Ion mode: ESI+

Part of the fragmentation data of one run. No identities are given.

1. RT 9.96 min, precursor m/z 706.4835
#Product m/z	abundance
81.0210	30
117.0902	77
186.1256	39
203.0493	40
214.1359	32
215.1411	46
297.1280	41
345.2326	52
396.9221	30
467.3005	53
487.8437	34
493.3257	49
503.3127	34
525.4261	36
538.3875	35
554.3647	61
555.3691	44
583.4012	32
612.4211	31
684.7601	34
688.3229	36
700.4484	34
703.3409	62
703.5007	31
703.9771	50
704.4948	77
704.8340	39
706.4829	1000

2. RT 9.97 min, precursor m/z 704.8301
#Product m/z	abundance
117.0893	793
157.1002	672
175.1371	638
234.9832	586
235.1642	897
285.8551	552
322.9723	534
331.2126	707
366.7499	707
379.2398	586
384.2628	621
552.3796	586
604.9062	517
612.4177	741
635.2778	552
640.4367	517
647.2172	517
660.4235	500
701.4265	586
702.4749	931
702.7369	1000
704.8197	517

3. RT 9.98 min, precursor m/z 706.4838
#Product m/z	abundance
99.0820	23
115.0923	20
142.0666	17
157.1044	26
215.1421	33
237.1131	22
267.1756	20
305.2016	19
307.7091	17
336.7247	18
352.2446	17
380.2691	17
389.2479	19
403.2721	19
409.2675	25
447.2970	17
467.8136	17
505.3321	17
618.7552	17
638.7772	18
662.3168	18
702.7806	18
702.9914	27
703.4738	36
704.4875	45
704.8059	18
706.4818	1000

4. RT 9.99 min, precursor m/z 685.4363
#Product m/z	abundance
87.0474	54
101.0904	41
117.0880	65
190.8959	41
200.9942	37
201.1866	38
208.9157	51
224.1743	45
225.0704	31
259.8002	35
283.2675	37
287.9434	39
305.8721	47
309.0771	41
320.1827	39
335.9128	62
341.1497	34
345.1668	39
351.0588	38
352.9806	34
416.2707	38
420.2760	34
451.2878	32
461.4437	41
467.3089	42
517.2619	37
519.0419	37
624.9965	35
625.2081	31
681.9706	73
682.1252	55
682.4565	123
682.5624	42
683.4589	34
685.4384	1000

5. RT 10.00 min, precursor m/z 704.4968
#Product m/z	abundance
99.0807	390
175.1330	442
195.0773	403
195.8031	442
264.1823	428
293.2095	545
325.8869	753
331.2139	480
352.2289	455
372.1347	416
622.7410	416
641.9995	455
687.1907	624
691.0798	493
701.3586	390
701.4897	675
701.5466	455
701.9314	714
702.1549	442
702.4727	468
704.5006	1000

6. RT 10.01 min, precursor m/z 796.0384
#Product m/z	abundance
87.0886	138
160.9742	105
175.0995	125
214.1056	117
237.1126	113
238.1148	113
270.1305	97
279.1489	89
339.2087	89
354.3143	89
356.2610	162
382.9734	89
403.3262	93
406.9668	113
435.0043	101
456.0860	105
459.0337	93
483.2491	117
493.2375	101
515.2586	97
549.1239	89
575.3439	121
591.3848	129
645.5103	105
713.0826	89
746.4893	121
767.4999	101
782.2855	97
782.3337	117
792.0190	105
793.7371	134
793.9108	109
794.0303	134
794.4834	93
794.5237	158
796.0389	1000

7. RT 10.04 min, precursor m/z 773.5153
#Product m/z	abundance
109.0745	170
110.0718	203
137.0581	216
177.1123	118
188.1078	209
251.0591	157
261.1424	111
303.0881	131
306.2181	131
309.2775	268
310.2789	124
323.1559	170
345.2846	118
347.1382	131
349.1750	118
383.1313	144
435.2729	111
436.9669	131
437.2823	170
459.1989	124
499.3398	124
513.3431	150
555.1807	124
602.9222	131
609.8447	118
651.4260	137
713.8846	203
726.4545	124
729.6976	131
769.5225	137
769.6064	137
769.6408	118
769.8638	131
771.0455	288
771.3542	124
773.5103	1000

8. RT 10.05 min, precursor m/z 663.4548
#Product m/z	abundance
101.0706	17
121.0616	21
168.0561	26
251.0420	73
251.1153	17
307.1131	36
327.0765	363
328.0804	95
329.0697	17
364.1746	21
383.0415	23
383.1392	276
383.2614	31
384.1397	30
439.2034	324
440.2188	44
492.0178	20
495.2664	423
496.2728	145
497.2650	47
525.3491	18
537.2267	18
541.2098	18
545.2189	22
551.3282	355
552.3281	125
553.3373	62
601.1849	23
607.3948	508
608.4025	208
609.3979	39
659.4551	24
660.4538	23
661.0125	18
661.4462	18
663.4554	1000

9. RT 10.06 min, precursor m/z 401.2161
#Product m/z	abundance
115.9687	97
118.9563	71
123.0454	62
133.9673	54
158.9545	48
165.0123	60
174.0111	51
211.1188	65
229.9197	88
237.0233	51
245.9236	62
247.9341	54
248.9161	51
250.1080	65
262.0579	125
265.9424	71
279.0876	65
281.0810	48
295.9211	82
352.6780	742
353.1722	355
353.6819	250
354.1938	82
354.6812	80
355.1869	62
360.6852	88
361.1837	68
368.0009	74
369.9949	88
373.2005	82
378.0120	91
387.0179	65
391.1963	68
393.9836	68
399.2099	65
399.3071	1000

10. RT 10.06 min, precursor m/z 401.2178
#Product m/z	abundance
85.0366	45
117.9607	82
149.0439	42
194.9177	47
222.0128	63
226.9031	45
230.9948	51
245.9335	44
246.9371	54
262.0544	51
291.0778	61
337.9877	52
339.9790	49
342.0146	115
346.6599	56
347.9930	65
352.6801	1000
353.1823	400
353.6747	345
354.1648	61
354.6774	113
357.9955	180
358.9960	126
359.0292	61
366.9992	63
367.9998	250
369.0002	133
373.6913	65
378.0002	639
379.0026	105
386.9977	70
388.8762	54
390.2057	44
395.1545	51
399.3075	586
401.2173	110

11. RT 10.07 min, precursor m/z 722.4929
#Product m/z	abundance
251.0439	22
327.0770	47
383.1401	50
439.2048	97
440.2116	51
495.2675	145
496.2784	30
551.3265	107
552.3386	29
607.3870	97
608.3947	46
663.4532	175
664.4515	106
665.4696	28
685.4365	1000
686.4442	250
687.4686	25

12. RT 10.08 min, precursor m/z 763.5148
#Product m/z	abundance
98.9181	36
101.0705	1000
102.0743	41
137.0605	36
169.0260	38
174.9724	54
189.0544	55
196.9736	50
214.1464	61
268.0359	47
272.1797	72
285.1244	36
309.1630	38
310.2835	43
431.0179	45
439.2111	106
469.2924	41
580.3660	45
611.9096	39
664.4983	45
680.9944	75
706.1437	95
706.1879	127
706.4670	66
706.8199	218
707.1422	145
718.4478	64
723.4022	54
724.7426	57
742.5727	75
743.4516	38
759.9994	41
760.0616	48
760.5069	116
761.0237	64
761.5148	136

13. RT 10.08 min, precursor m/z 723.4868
#Product m/z	abundance
383.1468	35
439.1996	55
495.2713	72
551.3306	43
552.3297	46
607.4004	68
608.3908	41
663.4509	177
664.4603	54
685.4367	1000
686.4400	368
687.4293	37
721.5085	20

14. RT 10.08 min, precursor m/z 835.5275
#Product m/z	abundance
173.0456	49
173.0779	1000
174.0829	114
175.0830	32
175.1346	85
183.0644	34
268.0222	42
304.1201	36
331.2471	39
367.2812	34
393.1036	46
492.3244	51
545.8500	36
569.4079	36
579.0938	34
580.5360	42
638.0544	34
695.6176	41
706.5127	56
708.0062	46
747.4694	39
751.5112	102
752.0208	98
752.5233	103
761.0210	46
773.5167	36
774.5295	63
777.0878	46
792.0266	39
814.0284	42
831.0386	51
831.6964	41
832.5662	56
832.6953	70
833.0331	46
833.1912	41

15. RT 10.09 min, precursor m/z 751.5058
#Product m/z	abundance
125.0208	75
187.1207	72
228.8256	87
254.1816	87
307.1723	90
324.8813	101
337.1810	87
377.2504	72
403.1958	90
414.0371	96
505.3480	81
505.9993	87
513.3614	81
552.9447	93
679.4254	70
686.4168	70
691.4177	93
698.8199	93
706.4851	84
709.7369	90
713.4881	75
714.2540	72
716.4829	87
716.9875	87
725.1669	90
726.8215	75
748.2197	81
748.6989	84
748.9796	87
749.0329	78
749.1756	72
749.3939	70
749.4559	93
749.5043	217
749.8461	345
751.5085	1000

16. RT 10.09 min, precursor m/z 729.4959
#Product m/z	abundance
685.4369	1000
686.3502	33
686.4395	578
687.4459	107
688.4490	22
725.4807	24
725.8265	90
726.1607	57
726.5065	31
727.0182	25
729.4954	176

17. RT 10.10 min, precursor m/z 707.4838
#Product m/z	abundance
81.0317	171
157.1033	206
176.1304	127
215.1429	202
283.2584	149
345.2246	175
441.3331	145
553.3758	136
611.9180	158
623.0103	136
640.4345	180
653.2895	136
672.7508	145
699.9873	140
703.9758	237
704.4946	294
705.0441	211
705.1738	180
705.5134	298
705.8869	211
707.4813	1000

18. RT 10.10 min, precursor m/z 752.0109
#Product m/z	abundance
87.0561	529
137.0564	147
148.9890	172
187.0932	153
199.1484	210
211.0617	147
229.0513	127
267.1367	178
271.0930	134
292.1716	172
305.8719	210
309.2758	497
335.1758	140
344.0986	153
351.1845	140
387.2422	147
405.2870	134
413.8141	159
417.1283	127
448.8432	140
638.6946	153
647.8895	197
674.6122	223
685.4460	178
694.9614	147
706.5128	185
706.8286	140
709.9811	197
716.4896	134
748.1803	159
749.3492	147
749.4947	484
749.8375	325
750.1696	338
750.5052	172
752.0036	1000

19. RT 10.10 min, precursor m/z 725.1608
#Product m/z	abundance
247.1568	22
303.0827	25
416.9223	28
439.2000	61
445.2736	20
495.2593	50
496.2702	36
551.3297	40
607.3647	22
607.4028	56
608.3839	21
663.4535	114
685.4378	1000
686.4426	375
687.4399	72
706.4776	29
720.0093	26
722.5366	26
723.5025	34
725.1573	215

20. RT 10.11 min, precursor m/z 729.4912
#Product m/z	abundance
137.0463	26
153.0117	27
153.1288	37
170.0531	27
177.0841	25
195.8002	36
216.9017	26
255.0872	26
273.1827	36
273.2096	26
309.2770	36
317.1248	26
323.1385	25
325.3007	43
342.2051	26
357.3095	26
367.1375	29
384.0297	41
426.2904	35
558.9919	27
685.1545	33
685.4377	1000
686.3452	35
686.4380	653
686.9195	27
687.4313	93
688.4462	59
706.8159	36
725.4958	45
725.8305	184
726.1600	97
726.5110	93
727.0242	67
727.4553	45
727.5087	49
729.4989	423

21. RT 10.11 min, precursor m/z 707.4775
#Product m/z	abundance
156.0979	365
209.8000	341
233.1757	1000
247.8332	341
281.1946	377
283.2648	553
309.2715	412
438.3499	341
447.2903	424
467.7979	424
474.2988	412
525.8569	388
545.0636	341
583.3928	647
583.8927	341
621.4478	329
680.7762	365
701.3492	365
703.9873	424
705.4373	459
705.4741	353
705.5199	388
705.9099	329

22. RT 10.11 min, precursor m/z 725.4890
#Product m/z	abundance
115.0756	31
117.0860	32
233.1733	35
285.8569	32
389.2201	39
393.3219	49
437.2680	32
438.7825	36
551.3354	40
607.3873	40
620.3873	31
645.4785	32
663.4532	77
664.4548	66
676.9835	54
685.4363	1000
686.4377	474
687.4302	77
694.4847	39
694.9807	53
700.4687	33
710.2379	35
722.4612	54
723.0379	50
723.5004	82
725.4949	253

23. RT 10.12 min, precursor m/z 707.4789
#Product m/z	abundance
117.0874	141
197.1109	104
224.1718	88
247.8255	91
302.2017	120
305.8737	202
309.2783	84
329.1901	82
331.2099	93
331.7381	132
386.7435	102
389.2709	75
403.2749	77
445.2704	77
516.4026	75
526.6942	84
603.7402	82
621.4134	88
692.8182	75
699.4717	77
704.4666	75
705.5108	91
707.4856	1000

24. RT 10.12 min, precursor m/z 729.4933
#Product m/z	abundance
85.1015	43
175.1468	75
187.0952	49
189.0157	49
213.1107	50
216.8743	47
309.2809	54
351.2251	43
409.2654	45
461.3527	43
474.3245	47
551.0425	67
551.4375	62
583.0477	62
608.3416	43
623.7801	52
646.4562	60
670.9620	49
679.4610	71
685.4340	1000
686.4341	359
687.4426	183
692.9559	54
694.9669	65
706.8522	64
709.9591	54
725.4960	144
725.8300	282
725.9326	49
726.0221	92
726.1689	333
726.4977	174
727.0250	43
727.4255	56
727.9879	49
729.4994	393

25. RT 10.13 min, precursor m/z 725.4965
#Product m/z	abundance
193.0829	48
255.1171	56
279.0822	53
285.1320	50
293.1956	52
339.2167	48
340.0868	47
378.2682	45
408.2661	64
439.2668	44
454.7096	50
495.2717	48
506.3302	44
551.3240	67
578.1845	52
663.4763	120
664.4287	44
669.4403	58
679.4720	66
685.3403	56
685.4318	1000
686.4373	562
687.4343	86
695.4776	48
706.1572	80
707.1689	52
715.0201	67
723.4915	72
723.5325	116
723.8918	47
725.4945	534

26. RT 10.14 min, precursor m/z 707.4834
#Product m/z	abundance
190.9026	69
214.1508	82
242.8395	67
273.1475	101
273.1877	63
286.8636	65
293.7155	99
305.8733	63
306.2062	71
309.2777	69
322.2136	75
325.2198	132
344.8882	84
409.2807	80
474.6553	75
517.3026	63
518.6895	80
522.9194	71
583.3821	73
588.6677	65
606.6122	82
704.4958	107
704.9971	151
705.1750	88
705.5419	120
705.8042	149
707.4836	1000

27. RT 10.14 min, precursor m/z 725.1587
#Product m/z	abundance
203.1476	69
228.1494	90
251.0215	74
293.1758	90
406.7357	77
428.2938	85
435.2948	64
439.1984	111
454.9726	74
495.2548	80
496.2644	114
547.8096	82
553.3645	90
663.4396	80
663.4674	111
664.4941	77
666.5978	80
685.4335	1000
686.4401	478
688.4441	93
706.8033	135
708.5849	66
709.7267	66
717.0090	96
722.4025	66
722.5126	117
722.6564	66
722.8721	156
723.2649	109
723.3947	109
723.4871	159
725.1581	735

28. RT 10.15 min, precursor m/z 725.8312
#Product m/z	abundance
117.0729	71
187.0233	71
195.8047	64
212.1213	71
294.1082	73
305.1987	146
346.2444	87
470.3763	73
495.3416	92
556.2512	89
611.4131	61
612.4111	78
641.9135	68
685.4376	1000
686.4404	233
694.9806	75
695.9906	59
699.4771	59
720.0943	68
722.2153	82
723.5013	172
723.7309	80
724.0015	332
724.2510	289
725.8354	729

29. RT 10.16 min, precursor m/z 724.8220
#Product m/z	abundance
117.0931	62
161.0615	87
175.0369	66
241.8302	71
266.8453	66
293.1920	85
324.8783	82
331.2409	108
331.9704	69
384.1564	85
439.2129	69
447.2876	76
477.1485	71
504.9670	73
551.3242	71
614.4440	94
663.4610	117
685.4425	1000
686.3847	101
686.4407	275
721.2269	78
721.4949	108
722.0303	76
722.5128	128
724.8223	478

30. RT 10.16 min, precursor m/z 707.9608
#Product m/z	abundance
195.0865	70
200.9798	93
244.1613	75
255.1263	70
262.0706	83
264.1781	96
278.9312	109
293.6990	83
295.0605	90
322.2110	75
350.2130	72
371.2415	85
400.7684	88
423.2077	70
435.9441	70
438.2998	80
468.3103	70
525.3600	93
529.0952	67
551.3778	116
597.2773	72
648.1072	72
663.1348	67
671.9675	88
698.9440	70
703.9970	80
705.4717	80
706.1464	1000
706.3763	116

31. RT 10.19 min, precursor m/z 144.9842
#Product m/z	abundance
84.9415	22
116.9621	23
118.9519	20
121.9652	931
122.9671	20
123.9633	33
131.9608	1000
132.9621	37
133.9598	60
144.9812	457

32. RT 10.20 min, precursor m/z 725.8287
#Product m/z	abundance
101.0801	40
215.1462	59
235.1532	36
267.1765	51
285.8526	37
417.1174	34
495.9750	39
551.3289	40
632.6241	57
661.4415	41
663.4653	36
664.4683	39
670.9525	57
684.3858	40
684.7542	41
685.4399	261
685.5239	67
686.4222	148
687.4502	56
691.7225	36
706.4684	41
723.2943	38
723.4568	69
723.7488	70
723.8521	102
723.9881	74
724.1752	42
724.2423	111
725.8311	1000

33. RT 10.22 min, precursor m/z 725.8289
#Product m/z	abundance
117.0941	24
157.1169	28
175.1331	31
244.1661	41
287.1631	25
319.1158	27
325.2130	39
345.2600	25
389.2477	43
409.7673	50
505.3304	29
663.4460	41
685.4372	180
686.4302	44
687.4540	28
718.4960	29
721.9974	24
723.0299	33
723.5174	59
723.6950	39
723.8447	32
723.9925	139
724.1078	27
724.1772	127
724.2527	94
725.8300	1000

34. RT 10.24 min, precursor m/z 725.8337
#Product m/z	abundance
166.1288	24
186.1245	57
214.1367	23
217.1048	21
240.1933	22
244.1625	30
306.2088	25
429.2846	33
441.3008	25
458.3195	22
505.3320	38
514.8322	23
525.3625	28
545.6031	22
554.8985	22
561.3440	21
685.4307	170
686.4301	65
687.5848	25
699.9694	21
710.1353	22
722.9891	22
723.4517	22
723.5102	73
723.7318	28
723.8523	67
723.9564	28
724.1819	83
724.2380	78
725.8332	1000

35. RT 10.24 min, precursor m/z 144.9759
#Product m/z	abundance
114.9536	27
121.9655	1000
123.9639	21
131.9609	561
133.9603	66

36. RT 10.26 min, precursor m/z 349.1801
#Product m/z	abundance
115.9585	43
127.0762	55
144.9752	69
161.0166	41
165.0508	43
183.0565	45
193.0814	35
202.1595	43
212.9998	51
275.0209	33
289.1238	47
331.1895	41
333.2027	53
334.2126	41
347.1797	89
347.2347	67
349.1844	1000

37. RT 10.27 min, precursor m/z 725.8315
#Product m/z	abundance
115.0711	20
117.0908	25
175.1336	34
215.1756	22
261.8403	26
264.1731	32
306.2081	20
360.2519	25
380.2414	25
389.2461	22
447.3108	27
467.3002	26
475.8224	20
559.3746	32
679.4599	20
685.4255	91
686.4329	52
723.3006	20
723.8306	36
723.9518	19
723.9926	71
724.1869	77
724.2469	110
725.8350	1000

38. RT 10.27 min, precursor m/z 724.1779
#Product m/z	abundance
100.0836	209
161.0064	183
201.0441	209
265.2242	190
267.8357	183
286.1889	261
302.7181	203
323.1468	216
437.7739	190
438.3017	235
501.0356	235
612.2595	209
632.4418	209
641.4322	190
685.4359	1000
709.7461	209
709.9720	248
720.4739	190
721.1271	203
722.3395	209

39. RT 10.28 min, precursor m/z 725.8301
#Product m/z	abundance
99.0792	31
186.1216	34
206.1385	36
215.1497	27
228.8227	29
247.8275	50
273.1859	22
302.2080	34
305.8677	34
324.8842	22
383.2571	27
466.2896	23
663.4567	22
670.4493	27
679.4622	23
685.4323	139
686.4389	41
706.6819	22
713.4767	22
721.9725	23
722.5156	28
723.0030	32
723.4944	23
723.7415	36
723.8547	31
723.9944	117
724.1784	57
724.2601	49
725.8290	1000

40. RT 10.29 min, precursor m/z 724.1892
#Product m/z	abundance
117.0854	193
166.1239	160
244.1709	198
253.1573	203
297.1219	166
334.6989	166
343.0765	208
363.9174	160
380.2556	182
439.5403	187
447.2944	166
467.2983	219
495.2640	257
512.7794	177
527.3391	166
612.4095	177
663.4524	155
677.6381	321
685.4341	1000
686.4417	198
720.2855	241
720.5476	208
721.1484	251
722.2576	155
724.1823	214
